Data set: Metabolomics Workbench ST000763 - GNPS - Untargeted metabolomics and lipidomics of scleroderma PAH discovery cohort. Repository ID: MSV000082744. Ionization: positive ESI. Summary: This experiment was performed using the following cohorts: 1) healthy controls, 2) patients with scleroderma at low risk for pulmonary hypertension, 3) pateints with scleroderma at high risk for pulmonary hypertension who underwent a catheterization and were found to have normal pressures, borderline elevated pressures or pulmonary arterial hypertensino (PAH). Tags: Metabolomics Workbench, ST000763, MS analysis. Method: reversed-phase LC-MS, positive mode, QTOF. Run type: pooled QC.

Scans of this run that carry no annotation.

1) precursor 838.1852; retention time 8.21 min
778.6071 100
654.6163 69
779.6104 60
655.6168 25
838.1816 23

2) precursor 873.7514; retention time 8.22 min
815.6986 100
873.7455 22
184.0735 15
786.6011 5

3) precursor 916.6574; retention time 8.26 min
916.6525 100
857.5831 12
829.6971 10
815.6983 2
821.4713 2
184.0741 1
733.5974 1
828.6767 1
851.5134 1
858.7031 1
834.6671 1
854.6547 1

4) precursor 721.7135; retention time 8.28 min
721.7155 100
88.1134 24
616.6030 15
580.5415 7
634.6134 7
369.3468 4
370.3570 4
262.2526 2
622.6255 1
606.5540 1
59.0621 1
622.5952 1
451.2295 1
598.5853 1

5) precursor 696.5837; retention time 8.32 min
696.5858 100
581.5373 65
369.3517 58
655.3109 56
679.4294 16
511.2422 13
661.5537 12
381.3168 9
623.3676 8
363.3002 7
293.2113 6
632.6337 6
579.5492 5
100.1128 5

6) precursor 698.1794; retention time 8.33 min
638.1550 100
698.1762 42
594.1648 18
521.1410 10
656.1644 5
498.1432 3
369.3521 2

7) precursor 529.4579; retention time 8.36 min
529.4596 100
221.1183 36
165.0567 26
259.1693 25
147.0450 20
473.3960 18
203.1042 7
277.1833 7
446.2382 5
235.1655 3
221.1456 3
139.1273 3
277.1738 2

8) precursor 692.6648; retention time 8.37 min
692.6634 100
577.5195 16
369.3552 12
674.6468 9
59.0625 8
675.5427 7
657.5603 5
630.6158 5
657.5967 4
648.6223 4
280.2590 4
674.6204 4
88.1129 3
262.2545 3

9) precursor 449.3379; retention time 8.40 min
449.3363 100
59.0632 55
350.3488 3
366.2439 2
407.2382 2

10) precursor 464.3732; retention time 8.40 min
464.3684 100
74.0983 80
434.3377 36
425.3221 18
434.8386 13
88.1130 13
381.1899 12
162.9423 10
447.1021 7
149.0245 7
429.0921 6
343.0208 4
431.0649 3
422.2489 3

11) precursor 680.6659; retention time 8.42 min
680.6646 100
59.0634 15
663.4520 11
604.6003 3
607.3872 3
381.2981 3
551.3314 2
463.3804 2
383.3185 2
575.4984 2
369.3517 2
495.2661 2
622.6089 1
435.3564 1

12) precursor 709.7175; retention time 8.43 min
709.7148 100
88.1135 35
604.6013 18
622.6086 7
264.2684 4
586.5977 1
632.6206 1
